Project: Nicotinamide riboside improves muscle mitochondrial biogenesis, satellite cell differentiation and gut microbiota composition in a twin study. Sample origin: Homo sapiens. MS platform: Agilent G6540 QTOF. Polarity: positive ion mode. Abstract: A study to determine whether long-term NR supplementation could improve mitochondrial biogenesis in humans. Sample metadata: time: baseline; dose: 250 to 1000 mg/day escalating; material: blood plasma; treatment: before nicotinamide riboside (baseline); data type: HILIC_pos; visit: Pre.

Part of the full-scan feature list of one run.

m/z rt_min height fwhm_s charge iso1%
152.071 0.56 6.4e3 2 - -
204.114 0.56 5.1e3 2 - -
255.113 0.57 6.0e4 2 1 16
237.103 0.57 5.5e4 2 1 16
292.076 0.57 3.6e4 2 1 18
299.150 0.57 1.0e4 2 - -
194.097 0.57 5.7e3 2 - -
593.333 0.57 4.7e3 2 - -
595.347 0.57 4.3e3 2 1 45
202.087 0.57 2.7e3 2 - -
436.234 0.58 3.3e4 2 1 28
480.271 0.58 7.9e3 2 - -
442.162 0.58 4.8e3 2 1 23
597.363 0.58 4.5e3 2 - -
478.198 0.58 2.4e3 2 - -
313.167 0.58 2.3e3 2 - -
114.092 0.59 3.1e6 2 1 6
227.176 0.59 3.6e5 2 - -
79.055 0.59 7.0e3 2 - -
96.081 0.59 5.5e3 2 - -
69.070 0.59 5.4e3 2 - -
776.537 0.59 3.1e3 3 1 62
583.255 0.60 2.6e4 2 - -
220.147 0.60 7.1e3 2 - -
210.222 0.60 7.0e3 3 - -
615.245 0.60 4.3e3 2 - -
333.145 0.61 1.0e4 4 1 16
349.140 0.61 5.3e3 2 - -
158.118 0.61 3.9e3 2 - -
140.107 0.61 2.8e3 2 - -
503.323 0.61 2.4e3 2 - -
284.171 0.62 8.9e3 2 - -
325.171 0.62 6.7e3 2 - -
267.144 0.62 6.4e3 2 - -
631.240 0.62 2.3e3 3 - -
177.103 0.63 1.1e5 2 1 12
460.275 0.63 1.4e4 2 - -
134.060 0.63 6.5e3 2 - -
103.955 0.63 3.1e3 4 - -
665.246 0.64 2.3e4 3 1 40
166.159 0.64 1.5e4 2 - -
144.982 0.64 9.5e3 5 - -
144.102 0.64 8.2e3 2 - -
144.174 0.64 7.1e3 2 - -
471.176 0.64 5.3e3 2 - -
184.206 0.64 5.3e3 4 - -
146.980 0.64 4.8e3 5 - -
228.195 0.64 3.7e3 3 1 17
100.075 0.65 3.8e4 2 - -
235.181 0.65 8.3e3 2 - -
874.669 0.65 5.9e3 2 1 58
878.699 0.65 5.9e3 2 1 39
876.684 0.65 5.8e3 2 1 62
872.651 0.65 3.9e3 2 - -
586.273 0.65 3.2e3 3 - -
842.606 0.65 2.5e3 2 - -
818.607 0.66 1.4e5 2 1 49
790.576 0.66 1.0e5 2 1 50
816.591 0.66 3.0e4 3 1 58
854.570 0.66 2.9e4 2 1 54
246.124 0.66 2.8e4 2 - -
856.583 0.66 1.8e4 2 1 49
228.232 0.66 1.8e4 3 1 15
232.108 0.66 1.2e4 2 - -
848.650 0.66 1.2e4 2 1 59
846.636 0.66 1.1e4 2 1 58
850.667 0.66 1.1e4 2 1 49
858.597 0.66 1.0e4 2 1 47
860.614 0.66 1.0e4 2 1 49
862.631 0.66 7.9e3 2 1 57
844.621 0.66 5.3e3 2 1 54
212.119 0.66 2.5e3 3 - -
810.602 0.67 1.2e6 2 1 45
834.603 0.67 6.8e5 2 1 52
794.607 0.67 4.3e5 2 1 48
766.576 0.67 3.3e5 2 1 45
768.591 0.67 2.7e5 2 1 40
832.587 0.67 2.6e5 2 1 49
792.591 0.67 2.4e5 2 1 47
130.159 0.67 8.8e4 2 1 9
830.570 0.67 6.6e4 2 1 52
765.563 0.67 1.9e4 2 - -
1574.152 0.67 1.7e4 3 1 83
828.553 0.67 6.2e3 2 1 67
170.154 0.67 5.5e3 2 - -
806.571 0.68 2.5e6 2 1 50
808.585 0.68 1.4e6 2 1 42
1590.148 0.68 1.4e5 2 1 72
804.555 0.68 6.8e4 2 1 48
742.575 0.68 5.8e4 2 1 40
181.072 0.68 1.5e4 4 1 10
1550.148 0.68 1.5e4 2 1 75
1549.138 0.68 8.0e3 3 - -
782.571 0.69 2.9e6 2 1 48
784.585 0.69 1.8e6 2 1 42
786.602 0.69 1.3e6 3 1 42
781.560 0.69 3.4e5 2 - -
1564.135 0.69 1.2e5 2 1 89
778.540 0.69 2.1e4 2 1 44
426.359 0.69 2.1e4 2 1 27
1528.149 0.69 7.8e3 2 - -
1526.141 0.69 7.5e3 3 - -
1553.160 0.69 7.5e3 2 - -
1524.134 0.69 4.0e3 3 - -
740.559 0.69 2.9e3 2 1 42
758.571 0.70 5.9e6 2 1 46
756.556 0.70 3.7e5 3 1 44
1516.134 0.70 3.0e5 2 1 87
1540.135 0.70 1.5e5 2 1 85
1538.117 0.70 3.8e4 2 1 94
1514.115 0.70 3.8e4 2 1 93
754.540 0.70 2.9e4 2 1 41
184.074 0.70 2.9e4 3 1 6
400.343 0.70 2.0e4 2 1 20
1530.137 0.70 9.2e3 4 1 79
1504.135 0.70 7.5e3 2 - -
1512.102 0.70 6.9e3 2 1 90
125.000 0.70 4.9e3 3 - -
1500.129 0.70 3.2e3 2 - -
719.577 0.70 2.7e3 3 - -
272.259 0.70 2.2e3 3 - -
732.555 0.71 2.8e5 2 1 41
730.539 0.71 1.1e5 2 1 40
706.538 0.71 4.0e4 2 1 41
185.129 0.71 3.9e4 2 1 9
1490.114 0.71 2.6e4 2 1 77
195.123 0.71 2.6e4 4 1 12
704.522 0.71 1.8e4 2 1 40
818.592 0.71 1.6e4 2 1 47
822.565 0.71 1.1e4 2 1 48
1488.099 0.71 1.0e4 2 1 77
398.327 0.71 9.4e3 2 - -
824.578 0.71 6.6e3 4 1 55
1558.143 0.71 5.1e3 5 1 73
826.593 0.71 4.6e3 5 1 52
212.149 0.71 3.5e3 4 - -
396.312 0.71 3.4e3 2 - -
123.055 0.71 3.3e3 3 - -
388.254 0.71 2.8e3 2 - -
828.605 0.71 2.8e3 5 1 47
432.281 0.71 2.6e3 2 - -
126.092 0.71 2.4e3 2 - -
721.564 0.71 2.4e3 2 - -
370.296 0.72 7.2e4 2 1 23
790.560 0.72 3.9e4 4 1 45
800.580 0.72 3.3e4 2 1 45
802.594 0.72 2.4e4 2 1 41
372.311 0.72 1.7e4 2 1 26
316.212 0.72 1.6e4 3 1 15
799.570 0.72 1.4e4 2 - -
358.295 0.72 1.3e4 2 - -
678.506 0.72 9.4e3 2 1 50
752.554 0.72 8.9e3 4 1 40
816.575 0.72 7.5e3 6 1 49
392.280 0.72 7.0e3 2 - -
151.097 0.72 6.5e3 4 - -
394.295 0.72 3.8e3 2 - -
1508.106 0.72 3.4e3 2 1 82
774.566 0.73 1.3e5 2 1 43
585.271 0.73 1.2e5 2 1 35
184.170 0.73 3.6e4 2 - -
368.280 0.73 3.0e4 2 1 25
1342.834 0.73 2.3e4 2 1 85
750.543 0.73 1.6e4 4 1 48
748.530 0.73 1.5e4 2 1 45
724.527 0.73 1.1e4 2 1 42
1366.832 0.73 6.1e3 2 1 82
128.107 0.73 5.5e3 2 - -
174.149 0.73 5.2e3 2 - -
570.310 0.73 5.1e3 2 - -
858.583 0.73 4.3e3 5 1 49
583.254 0.73 4.2e3 2 1 61
300.201 0.73 4.2e3 3 - -
378.782 0.73 3.5e3 2 - -
722.512 0.73 3.4e3 2 - -
581.238 0.73 3.4e3 2 - -
1390.833 0.73 2.7e3 2 - -
168.124 0.73 2.6e3 2 - -
114.092 0.74 1.4e4 7 1 10
356.280 0.74 1.2e4 4 1 27
812.544 0.74 7.9e3 5 1 47
599.389 0.74 7.5e3 2 1 42
142.159 0.74 5.4e3 2 - -
726.541 0.74 4.8e3 2 1 41
842.589 0.74 4.2e3 4 1 46
136.112 0.74 3.9e3 15 - -
854.556 0.74 3.7e3 7 1 39
856.570 0.74 3.3e3 6 1 45
424.363 0.74 2.8e3 154 - -
344.279 0.75 4.9e4 2 1 20
764.523 0.75 1.7e4 3 1 44
838.559 0.75 9.1e3 4 1 58
840.574 0.75 6.6e3 5 1 47
366.264 0.75 6.5e3 3 1 28
342.264 0.76 6.5e4 3 1 20
814.559 0.76 1.3e4 5 1 45
740.524 0.76 7.0e3 2 1 46
138.128 0.76 5.7e3 2 - -
123.117 0.76 3.4e3 2 - -
193.097 0.77 1.1e4 2 - -
